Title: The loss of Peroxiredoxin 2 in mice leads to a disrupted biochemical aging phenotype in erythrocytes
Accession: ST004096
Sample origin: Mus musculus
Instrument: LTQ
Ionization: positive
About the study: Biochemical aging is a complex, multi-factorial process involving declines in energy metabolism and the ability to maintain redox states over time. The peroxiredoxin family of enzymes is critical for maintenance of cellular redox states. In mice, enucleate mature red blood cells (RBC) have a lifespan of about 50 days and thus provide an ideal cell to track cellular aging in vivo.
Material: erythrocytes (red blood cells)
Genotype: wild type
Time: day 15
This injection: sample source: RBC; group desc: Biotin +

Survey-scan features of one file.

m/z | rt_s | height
338.6 | 359 | 3.0e4
494.3 | 359 | 2.7e4
265.2 | 359 | 1.7e4
608.3 | 359 | 1.5e4
572.6 | 359 | 1.0e4
523.8 | 360 | 8.7e4
763.6 | 360 | 8.0e4
848.6 | 360 | 4.8e4
887.8 | 360 | 2.2e4
378.5 | 360 | 2.2e4
771.7 | 360 | 2.1e4
896.9 | 360 | 1.6e4
820.3 | 360 | 8.0e4
603.7 | 360 | 7.5e4
792.5 | 360 | 7.1e4
844.5 | 360 | 5.2e4
832.3 | 360 | 4.7e4
840.3 | 360 | 3.9e4
822.3 | 360 | 3.9e4
297.4 | 360 | 3.7e4
999.0 | 360 | 3.2e4
565.5 | 360 | 2.9e4
776.9 | 360 | 2.8e4
876.4 | 360 | 2.0e4
901.6 | 360 | 1.9e4
841.8 | 360 | 5.5e4
713.3 | 360 | 2.7e4
874.4 | 360 | 2.4e4
834.0 | 360 | 2.3e4
624.0 | 361 | 8.0e4
838.4 | 361 | 6.0e4
623.3 | 361 | 5.8e4
844.1 | 361 | 5.3e4
954.7 | 361 | 4.8e4
895.3 | 361 | 2.9e4
684.8 | 361 | 1.8e4
451.0 | 361 | 1.5e4
790.6 | 361 | 7.6e4
707.7 | 361 | 3.9e4
510.6 | 361 | 3.7e4
772.5 | 361 | 3.3e4
299.1 | 361 | 3.1e4
873.1 | 361 | 2.5e4
489.4 | 361 | 2.1e4
667.6 | 361 | 1.9e4
819.8 | 362 | 6.2e4
503.3 | 362 | 5.3e4
459.2 | 362 | 4.4e4
494.6 | 362 | 3.4e4
509.5 | 362 | 3.0e4
611.9 | 362 | 2.3e4
672.6 | 362 | 1.7e4
144.3 | 362 | 1.0e4
440.1 | 362 | 8.6e4
835.9 | 362 | 7.8e4
793.4 | 362 | 6.3e4
496.9 | 362 | 5.0e4
524.4 | 362 | 3.9e4
403.5 | 362 | 2.0e4
258.0 | 362 | 1.5e4
475.3 | 362 | 1.4e4
400.8 | 362 | 1.2e4
688.3 | 362 | 2.9e4
570.3 | 362 | 1.4e4
834.9 | 363 | 5.6e4
364.5 | 363 | 4.0e4
530.2 | 363 | 3.2e4
138.2 | 363 | 1.1e4
263.2 | 363 | 9.9e3
133.0 | 363 | 4.9e4
208.1 | 363 | 3.9e4
666.2 | 363 | 1.5e4
466.2 | 363 | 1.5e4
546.3 | 363 | 1.5e4
905.1 | 363 | 1.3e4
851.5 | 364 | 2.8e4
329.3 | 364 | 2.6e4
888.4 | 364 | 2.4e4
867.5 | 364 | 1.9e4
381.4 | 364 | 1.9e4
739.8 | 364 | 1.6e4
485.3 | 364 | 1.5e4
460.3 | 364 | 1.4e4
544.5 | 364 | 1.2e4
134.2 | 364 | 1.0e4
803.8 | 364 | 7.9e4
720.5 | 364 | 5.0e4
664.1 | 364 | 2.7e4
422.1 | 364 | 1.6e4
678.0 | 364 | 1.3e4
717.3 | 365 | 2.7e4
721.9 | 365 | 2.6e4
442.2 | 365 | 1.8e4
266.0 | 365 | 1.2e4
369.4 | 365 | 1.1e4
457.1 | 365 | 1.1e4
160.4 | 365 | 4.0e4
614.0 | 365 | 1.3e4
473.3 | 365 | 1.2e4
577.6 | 365 | 1.2e4
336.7 | 365 | 4.6e4
323.2 | 365 | 3.6e4
259.1 | 365 | 3.1e4
368.3 | 365 | 2.6e4
252.2 | 365 | 2.5e4
290.1 | 365 | 2.5e4
652.3 | 365 | 2.2e4
477.7 | 365 | 2.2e4
340.5 | 365 | 2.1e4
449.3 | 365 | 1.8e4
262.1 | 365 | 1.5e4
352.7 | 365 | 1.4e4
468.1 | 366 | 5.6e4
744.4 | 366 | 5.1e4
843.5 | 366 | 4.3e4
844.6 | 366 | 3.8e4
842.3 | 366 | 3.7e4
542.3 | 366 | 3.0e4
823.7 | 366 | 2.2e4
267.2 | 366 | 1.8e4
379.4 | 366 | 1.7e4
216.1 | 366 | 1.7e4
162.0 | 366 | 1.5e4
693.1 | 366 | 1.4e4
698.1 | 366 | 1.3e4
983.4 | 366 | 1.3e4
626.4 | 366 | 1.2e4
431.4 | 366 | 8.1e4
818.4 | 366 | 7.5e4
824.4 | 366 | 6.0e4
832.9 | 366 | 4.9e4
390.4 | 366 | 4.0e4
839.4 | 366 | 3.3e4
898.5 | 366 | 3.0e4
438.6 | 366 | 2.5e4
423.2 | 366 | 2.1e4
870.9 | 366 | 1.9e4
415.1 | 366 | 1.8e4
303.4 | 366 | 1.6e4
316.3 | 366 | 1.6e4
141.1 | 366 | 1.4e4
277.0 | 366 | 1.2e4
825.2 | 367 | 9.1e4
833.8 | 367 | 8.3e4
817.8 | 367 | 7.3e4
329.8 | 367 | 6.9e4
424.2 | 367 | 5.4e4
894.4 | 367 | 4.2e4
921.5 | 367 | 3.9e4
848.0 | 367 | 3.6e4
831.9 | 367 | 3.5e4
436.3 | 367 | 3.1e4
849.8 | 367 | 3.1e4
517.4 | 367 | 2.8e4
319.3 | 367 | 2.6e4
294.3 | 367 | 2.1e4
886.5 | 367 | 2.0e4
751.7 | 367 | 1.9e4
572.4 | 367 | 1.8e4
320.1 | 367 | 1.7e4
499.3 | 367 | 1.6e4
661.9 | 367 | 1.4e4
503.3 | 367 | 6.9e4
847.0 | 367 | 2.9e4
305.2 | 367 | 2.9e4
450.1 | 367 | 2.3e4
233.1 | 367 | 2.2e4
752.6 | 367 | 2.0e4
241.1 | 367 | 1.6e4
861.4 | 367 | 1.5e4
493.4 | 367 | 1.5e4
228.1 | 367 | 1.4e4
521.3 | 367 | 1.4e4
281.1 | 367 | 1.4e4
657.8 | 367 | 1.3e4
564.6 | 367 | 1.2e4
214.2 | 367 | 1.0e4
490.3 | 367 | 4.3e4
306.3 | 367 | 3.3e4
367.4 | 367 | 2.4e4
538.2 | 367 | 2.4e4
439.5 | 367 | 2.3e4
263.1 | 367 | 2.2e4
370.3 | 367 | 2.2e4
311.5 | 367 | 2.1e4
230.1 | 367 | 1.8e4
684.1 | 367 | 1.6e4
858.2 | 367 | 1.5e4
443.4 | 367 | 1.4e4
287.4 | 367 | 1.4e4
471.3 | 367 | 1.4e4
472.2 | 367 | 1.3e4
341.4 | 367 | 1.2e4
478.9 | 367 | 1.2e4
738.2 | 368 | 8.7e4
453.1 | 368 | 6.0e4
827.9 | 368 | 5.3e4
399.3 | 368 | 4.6e4
646.7 | 368 | 3.5e4
332.0 | 368 | 3.2e4
